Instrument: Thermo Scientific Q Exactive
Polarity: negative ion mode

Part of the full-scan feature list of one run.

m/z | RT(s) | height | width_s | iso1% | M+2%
336.050 | 715 | 1.3e5 | 14 | - | -
278.981 | 718 | 1.3e5 | 13 | - | -
144.066 | 718 | 2.2e5 | 8 | - | -
125.018 | 719 | 4.3e5 | 9 | - | -
98.007 | 719 | 1.4e5 | 8 | - | -
228.081 | 720 | 2.0e5 | 8 | - | -
363.098 | 721 | 1.7e5 | 9 | - | -
255.047 | 721 | 1.1e5 | 22 | - | -
240.036 | 723 | 1.2e5 | 22 | - | -
102.056 | 723 | 7.5e5 | 23 | 6 | -
135.895 | 729 | 4.0e5 | 5 | - | -
98.967 | 729 | 3.3e5 | 5 | - | -
119.947 | 729 | 2.6e5 | 17 | - | -
132.900 | 729 | 1.9e5 | 4 | - | -
256.082 | 729 | 1.4e5 | 11 | 13 | -
137.892 | 729 | 1.3e5 | 2 | - | -
92.928 | 729 | 1.3e5 | 2 | - | -
197.808 | 729 | 1.2e5 | 1 | - | -
212.093 | 730 | 4.0e5 | 18 | 11 | -
129.019 | 733 | 2.4e5 | 25 | - | -
124.984 | 733 | 1.2e5 | 52 | - | -
179.038 | 737 | 6.5e5 | 6 | - | -
207.945 | 738 | 1.6e5 | 44 | - | -
308.099 | 739 | 2.0e5 | 26 | - | -
106.041 | 743 | 7.6e5 | 3 | 5 | -
245.114 | 743 | 1.3e5 | 14 | - | -
144.975 | 745 | 1.6e5 | 49 | - | -
183.013 | 746 | 2.8e5 | 9 | 13 | -
243.092 | 746 | 2.7e5 | 14 | 12 | -
124.010 | 746 | 2.5e5 | 15 | - | -
156.024 | 746 | 2.5e5 | 14 | - | -
100.986 | 746 | 2.3e5 | 51 | - | -
162.960 | 747 | 2.0e5 | 44 | - | -
176.984 | 747 | 1.1e5 | 55 | - | -
139.023 | 748 | 1.5e5 | 10 | - | -
140.029 | 748 | 1.9e5 | 14 | - | -
228.932 | 751 | 1.2e5 | 40 | - | -
784.149 | 751 | 3.3e5 | 10 | 32 | 10
391.571 | 752 | 2.0e5 | 10 | - | -
188.939 | 753 | 1.5e5 | 43 | - | -
